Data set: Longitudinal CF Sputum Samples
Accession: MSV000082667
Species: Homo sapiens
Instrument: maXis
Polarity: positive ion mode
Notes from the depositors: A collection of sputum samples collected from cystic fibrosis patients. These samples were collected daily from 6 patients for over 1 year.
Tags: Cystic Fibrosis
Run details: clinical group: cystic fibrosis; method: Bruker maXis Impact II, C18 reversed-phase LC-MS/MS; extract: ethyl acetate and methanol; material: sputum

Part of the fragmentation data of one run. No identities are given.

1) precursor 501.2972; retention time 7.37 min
```text
(195.002,5)
(341.302,10)
(361.275,4)
(443.253,13)
(461.261,100)
(462.268,7)
(477.223,7)
(495.243,4)
```

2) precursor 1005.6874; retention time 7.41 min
```text
(341.305,9)
(464.312,6)
(482.323,39)
(483.327,6)
(524.370,100)
(525.374,23)
(526.380,6)
```

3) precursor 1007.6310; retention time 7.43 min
```text
(341.302,17)
(342.307,11)
(421.264,6)
(464.317,15)
(465.321,5)
(482.322,90)
(483.329,25)
(484.328,5)
(524.370,100)
(525.371,31)
(526.309,6)
(526.375,7)
```

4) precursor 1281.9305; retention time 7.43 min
```text
(155.009,6)
(184.085,8)
(185.080,7)
(339.294,7)
(341.302,6)
(511.379,5)
(524.369,41)
(524.488,6)
(525.374,16)
(526.315,16)
(526.403,6)
(546.351,20)
(550.394,6)
(562.330,7)
(615.634,5)
(619.606,5)
(627.529,7)
(703.572,8)
(705.601,5)
(753.593,5)
(756.592,6)
(758.569,100)
(759.565,41)
(760.002,7)
(760.573,12)
(780.529,12)
(784.681,7)
(785.588,5)
(813.549,6)
(840.562,5)
(1019.762,5)
(1075.039,6)
(1176.378,7)
(1224.768,6)
(1281.929,59)
```

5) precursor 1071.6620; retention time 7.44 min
```text
(184.071,9)
(461.270,6)
(487.282,6)
(524.376,23)
(525.386,6)
(546.352,100)
(547.357,27)
(548.295,51)
(548.353,16)
(549.302,25)
(550.400,18)
(551.377,8)
(1063.923,4)
```

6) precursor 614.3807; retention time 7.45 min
```text
(91.045,5)
(126.052,12)
(138.053,73)
(139.056,11)
(168.065,68)
(169.070,6)
(186.076,14)
(187.145,5)
(204.087,44)
(233.138,6)
(244.959,5)
(252.269,5)
(264.268,100)
(265.269,7)
(282.278,8)
(283.287,5)
(296.104,4)
(366.139,43)
(367.141,5)
(482.354,4)
(502.498,25)
(503.496,16)
(504.510,7)
(520.505,47)
(521.514,26)
(521.570,4)
(555.221,4)
```

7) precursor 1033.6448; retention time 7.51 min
```text
(168.103,4)
(184.070,8)
(341.302,7)
(355.300,4)
(366.144,7)
(367.323,15)
(447.288,13)
(469.349,6)
(490.330,22)
(491.328,5)
(504.311,5)
(508.339,100)
(509.347,15)
(510.353,8)
(524.361,5)
(525.377,6)
(526.312,5)
(548.306,5)
(550.383,8)
(570.274,8)
(590.808,4)
(801.384,6)
(890.486,5)
(914.543,5)
(945.555,5)
(966.566,4)
```

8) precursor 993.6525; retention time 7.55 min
```text
(104.106,5)
(184.072,5)
(341.304,20)
(421.269,7)
(423.287,4)
(425.309,5)
(448.319,5)
(450.341,11)
(466.330,100)
(467.332,31)
(468.340,68)
(469.347,17)
(508.297,4)
(510.397,4)
(524.375,10)
(526.311,10)
(527.318,7)
(532.379,5)
```

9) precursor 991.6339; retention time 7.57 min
```text
(341.303,5)
(448.315,5)
(466.329,100)
(467.331,21)
(468.336,5)
(524.367,6)
(526.314,11)
```

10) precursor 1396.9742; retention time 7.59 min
```text
(466.327,83)
(467.330,16)
(468.345,5)
(931.650,100)
(932.652,43)
(933.651,21)
(934.664,4)
(1396.973,6)
```

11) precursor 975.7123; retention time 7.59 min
```text
(264.267,7)
(508.373,14)
(509.374,5)
(510.390,100)
(511.395,26)
(512.394,6)
(630.616,9)
(631.624,5)
```

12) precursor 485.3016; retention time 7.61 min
```text
(146.000,5)
(176.991,22)
(195.001,7)
(294.315,10)
(312.324,6)
(341.302,9)
(342.308,10)
(427.256,8)
(445.268,100)
(446.269,8)
(461.234,4)
```

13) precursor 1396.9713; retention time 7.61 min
```text
(466.331,100)
(466.435,6)
(467.337,30)
(468.335,7)
(508.378,6)
(931.657,17)
(932.654,17)
(933.654,5)
```

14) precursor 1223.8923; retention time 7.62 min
```text
(168.063,4)
(184.071,6)
(204.084,5)
(366.138,100)
(367.151,7)
(466.332,6)
(520.506,7)
(528.188,5)
(758.567,49)
(759.578,15)
(760.573,5)
```

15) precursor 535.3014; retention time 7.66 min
```text
(86.094,15)
(98.988,8)
(104.105,56)
(109.099,12)
(115.035,11)
(123.103,8)
(125.000,8)
(146.980,9)
(170.102,8)
(173.025,6)
(176.994,56)
(177.992,6)
(184.072,100)
(185.075,6)
(195.002,50)
(196.000,9)
(264.264,13)
(269.040,17)
(282.272,8)
(306.210,6)
(337.211,7)
(341.306,58)
(362.342,11)
(363.288,6)
(367.315,7)
(393.333,18)
(395.350,8)
(443.246,22)
(457.006,8)
(473.308,24)
(474.307,6)
(477.273,6)
(508.366,6)
(517.288,8)
(519.289,7)
(535.298,56)
```

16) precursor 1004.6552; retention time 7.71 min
```text
(171.093,5)
(198.048,5)
(278.275,4)
(426.349,6)
(466.335,6)
(474.337,8)
(492.344,100)
(493.337,23)
(494.345,7)
(510.385,6)
(511.389,4)
(514.325,32)
(536.429,5)
(601.622,6)
(605.557,4)
(657.227,8)
(739.753,4)
(820.403,5)
(1001.825,4)
```

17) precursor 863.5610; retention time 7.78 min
```text
(106.055,14)
(111.120,9)
(159.108,8)
(173.076,7)
(184.070,31)
(195.068,13)
(207.211,8)
(231.168,9)
(235.129,9)
(238.270,7)
(263.230,7)
(264.266,12)
(265.251,8)
(275.197,9)
(282.283,7)
(283.015,23)
(293.215,7)
(293.986,9)
(307.293,9)
(341.307,12)
(397.195,10)
(461.339,8)
(502.494,9)
(520.507,15)
(521.512,12)
(538.539,9)
(562.506,9)
(577.530,11)
(581.277,8)
(603.532,100)
(604.536,36)
(605.544,30)
(605.598,8)
(639.923,9)
(651.896,8)
(725.563,8)
```

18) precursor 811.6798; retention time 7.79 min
```text
(184.072,100)
(185.074,4)
(207.999,5)
(264.269,23)
(265.275,6)
(339.288,4)
(612.611,4)
(627.529,7)
(630.615,6)
```

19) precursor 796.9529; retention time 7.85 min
```text
(138.051,6)
(168.074,4)
(184.073,100)
(195.005,4)
(204.086,14)
(280.904,5)
(353.301,4)
(366.136,39)
(367.151,11)
(461.262,4)
(519.284,4)
(604.540,5)
(652.606,7)
(731.275,5)
(734.514,5)
(781.957,4)
(793.591,6)
(793.629,9)
(793.903,5)
(794.502,6)
(794.603,21)
```

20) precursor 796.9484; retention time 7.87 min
```text
(138.053,4)
(184.072,100)
(184.103,5)
(185.077,10)
(197.004,4)
(204.088,24)
(293.133,5)
(314.269,6)
(348.121,4)
(362.279,4)
(366.140,32)
(366.220,4)
(367.143,5)
(424.231,6)
(507.371,5)
(520.511,16)
(535.443,4)
(604.537,8)
(609.555,5)
(634.356,4)
(685.067,4)
(728.960,5)
(731.269,5)
(776.896,4)
(792.583,9)
(793.591,18)
(794.497,6)
(794.606,44)
```

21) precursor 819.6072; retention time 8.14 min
```text
(184.072,100)
(185.076,5)
(819.606,11)
```

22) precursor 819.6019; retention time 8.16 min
```text
(146.984,8)
(184.072,100)
(185.076,11)
(631.573,4)
(632.569,4)
(633.585,11)
(677.558,4)
(816.598,5)
```

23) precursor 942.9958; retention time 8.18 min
```text
(138.051,14)
(168.060,13)
(204.087,34)
(205.121,7)
(222.100,6)
(274.087,30)
(292.105,11)
(366.140,100)
(367.142,16)
(403.283,6)
(502.480,6)
(503.494,7)
(520.513,25)
(521.516,10)
(522.508,9)
(528.187,6)
(538.334,8)
(538.514,9)
(539.507,7)
(540.508,6)
(555.282,7)
(562.504,8)
(563.535,5)
(569.252,7)
(569.442,6)
(570.207,7)
(634.815,8)
(657.234,80)
(658.238,27)
(659.240,8)
(682.565,6)
(706.907,6)
(731.258,7)
(805.998,6)
(820.292,6)
(844.612,11)
```

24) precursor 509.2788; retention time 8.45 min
```text
(153.084,6)
(163.074,5)
(169.086,10)
(184.071,7)
(206.118,7)
(223.099,7)
(252.257,5)
(253.101,6)
(264.262,7)
(281.182,9)
(282.067,6)
(320.299,4)
(334.276,5)
(367.317,8)
(398.150,5)
(454.225,10)
(506.380,8)
(509.277,100)
```

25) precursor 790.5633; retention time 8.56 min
```text
(184.073,100)
(185.076,5)
(603.530,13)
(604.535,4)
(605.548,36)
(606.549,12)
(729.481,5)
(731.502,6)
(788.557,6)
(788.617,6)
```

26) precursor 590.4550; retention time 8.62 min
```text
(86.097,7)
(93.075,5)
(98.878,6)
(104.107,69)
(104.139,5)
(105.114,5)
(125.001,15)
(167.976,4)
(177.132,6)
(181.028,8)
(184.073,100)
(185.076,9)
(240.100,9)
(255.116,7)
(295.212,5)
(396.319,4)
(528.354,5)
(529.309,5)
(530.307,4)
(572.463,5)
(588.435,15)
(590.456,83)
```

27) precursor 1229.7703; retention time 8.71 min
```text
(168.064,11)
(186.073,5)
(366.139,100)
(367.143,15)
(520.512,7)
(528.178,7)
(540.533,10)
(541.548,4)
(703.584,12)
(725.558,4)
```

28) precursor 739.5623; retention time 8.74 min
```text
(86.097,4)
(146.978,13)
(162.956,4)
(184.073,100)
(556.503,7)
(599.510,5)
(601.517,13)
(602.528,4)
(679.468,9)
(680.471,10)
(682.486,6)
(683.471,4)
(739.561,7)
```

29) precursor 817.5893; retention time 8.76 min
```text
(146.981,8)
(184.072,100)
(185.079,7)
(633.515,8)
(634.518,5)
(755.507,5)
(756.501,5)
(757.512,24)
(758.514,16)
(759.505,8)
(814.565,6)
(815.573,5)
(817.597,12)
```

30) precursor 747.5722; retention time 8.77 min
```text
(184.072,100)
(185.075,8)
(361.272,33)
(387.287,13)
(390.272,9)
(605.548,27)
(606.553,10)
(609.523,5)
(703.461,5)
```

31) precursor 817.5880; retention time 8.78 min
```text
(184.072,100)
(185.075,11)
(633.522,4)
(755.487,5)
(757.508,22)
(758.517,11)
(759.522,6)
(815.564,6)
(817.596,13)
```

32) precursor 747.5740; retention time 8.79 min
```text
(184.072,100)
(185.074,9)
(361.271,24)
(387.289,11)
(390.276,13)
(605.550,20)
(606.554,8)
```

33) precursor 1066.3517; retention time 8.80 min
```text
(184.072,37)
(342.222,5)
(527.306,5)
(530.191,6)
(685.601,4)
(703.577,100)
(703.686,7)
(704.578,47)
(705.578,15)
(705.642,6)
(725.558,57)
(726.556,30)
(727.567,4)
(728.564,6)
(780.551,9)
(806.552,6)
(807.561,7)
(831.571,4)
```

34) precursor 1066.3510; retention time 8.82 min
```text
(184.072,29)
(647.518,4)
(703.573,100)
(704.572,43)
(705.577,29)
(725.556,58)
(726.567,20)
(727.557,16)
(728.551,4)
(758.591,8)
(765.560,5)
(780.531,5)
(780.568,4)
(781.547,5)
(810.580,4)
```

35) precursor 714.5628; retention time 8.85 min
```text
(184.073,100)
(575.504,9)
(666.481,5)
(703.571,12)
(712.531,4)
```

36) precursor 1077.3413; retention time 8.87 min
```text
(184.072,19)
(526.316,5)
(617.467,6)
(666.490,7)
(703.569,10)
(704.596,7)
(704.677,9)
(705.585,8)
(725.552,100)
(725.716,5)
(726.562,51)
(726.777,6)
(727.564,17)
(754.541,6)
(768.581,5)
(771.379,6)
(776.529,5)
(782.627,6)
(830.533,6)
(1073.834,15)
(1074.334,11)
(1077.357,10)
```

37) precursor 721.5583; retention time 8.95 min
```text
(184.073,100)
(185.077,7)
(203.179,5)
(279.268,6)
(361.273,40)
(362.276,4)
(364.259,8)
(542.490,37)
(583.503,6)
(666.480,45)
```

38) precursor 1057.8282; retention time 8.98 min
```text
(666.475,9)
(667.487,6)
(703.573,4)
(725.556,100)
(725.632,6)
(726.557,53)
(727.566,11)
(780.674,6)
```

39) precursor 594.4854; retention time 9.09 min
```text
(86.093,14)
(104.108,87)
(105.108,20)
(125.005,10)
(173.076,6)
(184.071,89)
(185.082,13)
(252.263,5)
(288.147,7)
(392.293,5)
(450.402,5)
(516.380,6)
(543.394,5)
(594.487,100)
```

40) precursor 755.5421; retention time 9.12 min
```text
(184.073,100)
```
